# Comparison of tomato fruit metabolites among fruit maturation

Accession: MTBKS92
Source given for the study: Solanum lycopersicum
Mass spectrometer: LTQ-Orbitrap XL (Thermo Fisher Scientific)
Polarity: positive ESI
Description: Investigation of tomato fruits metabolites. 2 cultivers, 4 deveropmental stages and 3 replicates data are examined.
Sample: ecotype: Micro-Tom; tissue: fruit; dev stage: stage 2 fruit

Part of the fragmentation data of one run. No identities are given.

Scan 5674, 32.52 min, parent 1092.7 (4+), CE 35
strong (20-100%): m/z 1419.1,1064.3,1060.0,1418.2,1381.3,1088.4
weak (0-20%): m/z 1380.6,1055.9,1063.7,1413.5,1057.6,1056.9,1055.1,1089.1,1376.0,1084.7,1412.6,1375.0,1052.9,1083.9,1382.1

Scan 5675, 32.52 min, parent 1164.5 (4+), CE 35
strong (20-100%): m/z 1476.2,1135.3,1513.5,1131.0,1512.9
weak (0-20%): m/z 1514.3,1159.5,1107.5,1134.7,1469.7,1475.1,1126.7,1507.9,1106.7,1437.7,1470.5,1102.9,1420.0,1507.1,1419.2,1128.2

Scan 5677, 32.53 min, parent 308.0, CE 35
strong (20-100%): m/z 307.6
weak (0-20%): m/z 265.7,289.9,290.7,279.8,272.7,272.1,297.9,212.0,298.9,248.7,145.0,249.9,261.9,204.8,275.9

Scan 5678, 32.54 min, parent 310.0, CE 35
strong (20-100%): m/z 309.7

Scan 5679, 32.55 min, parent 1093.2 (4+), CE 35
strong (20-100%): m/z 1418.9,1064.3,1060.1,1381.4
weak (0-20%): m/z 1088.7,1380.5,1055.6,1412.8,1057.5,1413.7,1056.7,1059.2

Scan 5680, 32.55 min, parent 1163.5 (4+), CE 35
strong (20-100%): m/z 1513.2,1476.4,1134.9,1475.4,1130.8,1135.6,1107.2,1159.6,1514.2
weak (0-20%): m/z 1507.3,1470.3,1155.6,1126.2,1419.7,1508.3,1438.0,1102.4,1127.0,1469.4,1437.3,1106.5

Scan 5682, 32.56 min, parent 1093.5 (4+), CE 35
strong (20-100%): m/z 1418.5,1064.5,1419.4,1060.3,1088.7,1380.7,1059.6
weak (0-20%): m/z 1381.4,1055.6,1382.1,1057.7,1089.4,1413.6,1375.9,1412.9,1063.6,1053.0,1375.1,1051.3,1056.9,1400.6,1032.4

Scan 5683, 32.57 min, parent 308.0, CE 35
strong (20-100%): m/z 307.7

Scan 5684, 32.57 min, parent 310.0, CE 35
strong (20-100%): m/z 309.7

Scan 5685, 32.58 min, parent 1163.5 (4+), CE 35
strong (20-100%): m/z 1475.9,1135.2,1513.0,1130.7,1513.8
weak (0-20%): m/z 1159.4,1107.3,1507.0,1134.4,1126.3,1476.9,1507.8,1102.5,1131.6,1106.6,1437.3,1130.1,1128.1,1438.2,1419.9,1418.9

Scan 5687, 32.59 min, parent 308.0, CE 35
strong (20-100%): m/z 307.6
weak (0-20%): m/z 289.7,266.7,272.8,279.8,186.8,212.8,181.8,271.2

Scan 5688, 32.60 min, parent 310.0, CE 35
strong (20-100%): m/z 309.6
weak (0-20%): m/z 291.9,251.9,263.7,292.8,290.9,281.8,236.0,250.8,274.2,256.3,197.0,290.0,183.9,288.8,209.8

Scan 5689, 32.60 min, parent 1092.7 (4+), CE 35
strong (20-100%): m/z 1419.0,1064.4,1059.8,1381.0
weak (0-20%): m/z 1088.6,1382.0,1057.4,1060.6,1412.7,1089.3,1084.3,1418.0,1053.0,1375.2

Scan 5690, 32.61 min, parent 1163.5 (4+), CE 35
strong (20-100%): m/z 1135.2,1513.2,1476.4,1475.5,1130.9
weak (0-20%): m/z 1514.0,1159.5,1106.9,1107.7,1507.1,1155.2,1127.0,1512.5,1420.0,1469.5,1160.3

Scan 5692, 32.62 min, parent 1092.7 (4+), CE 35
strong (20-100%): m/z 1418.9,1064.3,1381.0,1060.2
weak (0-20%): m/z 1059.6,1089.0,1055.6,1381.8,1088.3,1057.5,1375.2,1412.7

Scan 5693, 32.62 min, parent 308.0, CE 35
strong (20-100%): m/z 307.6
weak (0-20%): m/z 290.7,279.7,295.8,272.3,272.9,262.8,195.8,250.0,288.3,298.8,261.9,176.9,157.8,227.0,249.0

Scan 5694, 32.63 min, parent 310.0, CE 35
strong (20-100%): m/z 309.6
weak (0-20%): m/z 263.8,281.7,154.9,151.9,168.9,209.8,249.9,153.1,235.9,250.9,279.7

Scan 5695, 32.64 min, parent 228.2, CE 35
strong (20-100%): m/z 227.8

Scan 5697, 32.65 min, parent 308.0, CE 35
strong (20-100%): m/z 307.6
weak (0-20%): m/z 265.7,289.7,290.8,279.8,272.3,248.8,305.8,273.0,235.9,266.7,180.0,190.1,215.0,262.8,254.8,99.0,243.8,191.8,204.9,171.9

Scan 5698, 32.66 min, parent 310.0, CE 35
strong (20-100%): m/z 309.6
weak (0-20%): m/z 267.7,291.9,281.8,292.8,300.2,290.7,249.9,297.9,280.2,245.7,238.0,273.9

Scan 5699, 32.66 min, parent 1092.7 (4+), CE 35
strong (20-100%): m/z 1418.5,1064.3,1419.3,1088.8,1059.6,1380.7,1381.6,1060.4
weak (0-20%): m/z 1055.8,1412.9,1057.2,1052.9,1413.7,1375.3,1084.3,1031.6,1051.5,1055.1,1036.3

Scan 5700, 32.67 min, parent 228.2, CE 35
strong (20-100%): m/z 227.8

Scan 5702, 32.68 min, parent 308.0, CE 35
strong (20-100%): m/z 279.7,289.8,272.7,261.9,182.0,221.0
weak (0-20%): m/z 250.0,204.1,288.0,166.8,247.7

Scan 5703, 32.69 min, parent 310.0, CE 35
strong (20-100%): m/z 309.6
weak (0-20%): m/z 291.9,267.7,292.9,268.7,263.7,252.0,282.7,303.9,250.9,264.8,261.8

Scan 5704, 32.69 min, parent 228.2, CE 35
strong (20-100%): m/z 227.8

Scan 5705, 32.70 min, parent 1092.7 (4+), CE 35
strong (20-100%): m/z 1418.6,1064.4,1059.8,1088.8,1381.4,1419.6
weak (0-20%): m/z 1060.5,1380.5,1055.6,1063.6,1057.5,1413.1,1056.8,1375.1,1413.7,1052.9,1031.6,1412.4

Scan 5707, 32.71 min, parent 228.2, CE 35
strong (20-100%): m/z 227.8

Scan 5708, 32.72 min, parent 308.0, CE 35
strong (20-100%): m/z 307.6
weak (0-20%): m/z 265.7,289.7,290.9,279.8,272.7,272.1,287.9,247.8,126.9,263.9

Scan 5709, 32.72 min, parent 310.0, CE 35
strong (20-100%): m/z 309.6
weak (0-20%): m/z 291.8,251.8,263.8,292.8,159.9,249.9

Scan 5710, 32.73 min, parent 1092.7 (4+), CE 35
strong (20-100%): m/z 1418.6,1060.1,1063.9,1064.6,1419.5,1381.4,1088.4
weak (0-20%): m/z 1380.6,1055.6,1413.1,1057.7,1417.9,1056.9,1375.3,1053.0,1059.2,1084.0,1084.6,1089.2,1031.5

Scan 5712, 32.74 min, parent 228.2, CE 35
strong (20-100%): m/z 227.8

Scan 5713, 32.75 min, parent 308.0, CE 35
strong (20-100%): m/z 307.7

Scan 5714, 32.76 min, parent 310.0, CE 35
strong (20-100%): m/z 309.6
weak (0-20%): m/z 291.8,292.8,281.9,265.8,250.9,288.7,211.9,241.8,252.0,224.9,290.8,167.8,283.1,219.2,236.1

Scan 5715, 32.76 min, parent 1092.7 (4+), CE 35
strong (20-100%): m/z 1418.9,1064.4,1060.0,1380.8
weak (0-20%): m/z 1381.6,1088.4,1419.8,1089.1,1055.9,1057.0,1412.6,1418.1,1063.6

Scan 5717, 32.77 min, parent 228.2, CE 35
strong (20-100%): m/z 227.8

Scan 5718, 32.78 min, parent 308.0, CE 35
strong (20-100%): m/z 307.7
weak (0-20%): m/z 289.8,290.8,212.1,298.2,225.9,266.8,169.0,185.8,280.0,236.9,166.0,178.9

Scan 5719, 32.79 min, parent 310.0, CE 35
strong (20-100%): m/z 309.6
weak (0-20%): m/z 268.8,281.7,275.1,251.9,245.0,157.9,138.9,262.8,265.9,143.9,275.7,283.0,148.8

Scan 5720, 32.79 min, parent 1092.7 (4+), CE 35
strong (20-100%): m/z 1418.8,1064.2,1060.2
weak (0-20%): m/z 1380.7,1064.9,1381.5,1089.1,1059.5,1057.2,1088.4,1055.7,1412.8,1413.6,1084.2,1031.7

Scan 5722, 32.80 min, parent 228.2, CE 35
strong (20-100%): m/z 227.8

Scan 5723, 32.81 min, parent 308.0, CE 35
strong (20-100%): m/z 307.6
weak (0-20%): m/z 289.7,290.9,266.8,279.7,145.9,249.8,194.9,126.8,243.8,298.8,233.7,271.7,248.8,234.9,247.9

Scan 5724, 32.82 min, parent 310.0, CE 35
strong (20-100%): m/z 309.6
weak (0-20%): m/z 291.7,292.8,233.9,281.7,250.1,195.0,295.9,251.0

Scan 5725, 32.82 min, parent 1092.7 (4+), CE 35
strong (20-100%): m/z 1419.0,1064.3,1059.8,1418.1,1380.9,1088.4
weak (0-20%): m/z 1381.6,1055.6,1089.2,1057.1,1412.7,1060.7,1052.9,1051.8,1364.2,1375.4,1413.4

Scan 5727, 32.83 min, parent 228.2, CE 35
strong (20-100%): m/z 227.8

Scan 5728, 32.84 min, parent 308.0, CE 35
strong (20-100%): m/z 307.6
weak (0-20%): m/z 265.7,289.8,290.9,271.9,279.8,218.9,175.8,261.8,230.9,267.8

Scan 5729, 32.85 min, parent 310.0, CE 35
strong (20-100%): m/z 309.6
weak (0-20%): m/z 268.8,292.8,281.9,264.7,250.0,301.0,234.1,227.8,130.9,175.9,109.9,170.9,182.8,139.9,283.8,189.0,174.9,213.9,274.1

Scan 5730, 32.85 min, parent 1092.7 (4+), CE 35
strong (20-100%): m/z 1419.2,1064.5,1418.4,1059.9,1088.6,1381.6
weak (0-20%): m/z 1380.7,1063.9,1057.3,1055.4,1413.3,1089.4,1060.7,1084.2,1056.2,1052.9,1412.7,1374.8

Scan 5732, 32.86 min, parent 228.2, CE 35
strong (20-100%): m/z 227.8

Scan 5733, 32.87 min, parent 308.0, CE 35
strong (20-100%): m/z 307.6
weak (0-20%): m/z 289.8,272.8,266.7,272.1,248.8,234.0,172.8,281.9,192.0,230.0,298.7,287.9

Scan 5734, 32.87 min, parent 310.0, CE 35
strong (20-100%): m/z 309.7

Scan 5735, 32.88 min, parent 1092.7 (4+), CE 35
strong (20-100%): m/z 1418.9,1064.5,1060.1,1088.8
weak (0-20%): m/z 1380.9,1381.6,1055.6,1063.8,1057.4,1412.8,1375.2,1418.1,1413.7,1052.9

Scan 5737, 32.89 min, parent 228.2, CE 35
strong (20-100%): m/z 227.8

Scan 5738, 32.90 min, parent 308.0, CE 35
strong (20-100%): m/z 307.6
weak (0-20%): m/z 289.8,290.7,266.7,247.9,249.0,243.8,246.9,122.9,262.1,199.0

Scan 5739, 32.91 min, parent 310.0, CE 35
strong (20-100%): m/z 309.6
weak (0-20%): m/z 292.7,263.8,289.0,300.7,252.0,222.8,283.3,274.8,249.9,250.9,208.0,281.3,113.9,183.9,222.0,247.8,198.8,274.1

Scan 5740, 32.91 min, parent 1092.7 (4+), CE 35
strong (20-100%): m/z 1418.9,1064.1,1060.0,1381.0
weak (0-20%): m/z 1088.4,1381.7,1064.8,1089.0,1418.0,1055.4,1057.2,1056.2,1084.2,1412.6,1380.3

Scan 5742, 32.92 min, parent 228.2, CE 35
strong (20-100%): m/z 227.8

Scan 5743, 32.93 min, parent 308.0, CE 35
strong (20-100%): m/z 307.6
weak (0-20%): m/z 289.9,279.7,180.8,266.7,262.1,284.7,247.8,193.8,143.9,223.9,179.9,151.0

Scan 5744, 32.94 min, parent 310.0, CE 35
strong (20-100%): m/z 309.6
weak (0-20%): m/z 268.7,292.8,251.8,243.8,282.7,274.8,164.9,281.8,300.8,237.8,273.9,225.9,171.8,221.0

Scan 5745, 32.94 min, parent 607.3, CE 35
strong (20-100%): m/z 607.0

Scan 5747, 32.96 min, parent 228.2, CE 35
strong (20-100%): m/z 227.7

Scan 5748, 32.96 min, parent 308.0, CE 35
strong (20-100%): m/z 307.7
weak (0-20%): m/z 265.7,289.7,290.7,272.8,266.8,279.9,99.9,234.0,254.7,277.7,244.0,255.9

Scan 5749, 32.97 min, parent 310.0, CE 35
strong (20-100%): m/z 309.7
weak (0-20%): m/z 291.8,263.7,292.9,268.8,290.7,288.9,169.9,264.9,251.8,251.0,275.0,203.9,220.1,173.9,143.9,193.9,284.0,254.1,184.0,148.9,273.9

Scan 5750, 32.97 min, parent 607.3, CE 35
strong (20-100%): m/z 607.0

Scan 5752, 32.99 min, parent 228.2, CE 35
strong (20-100%): m/z 227.8
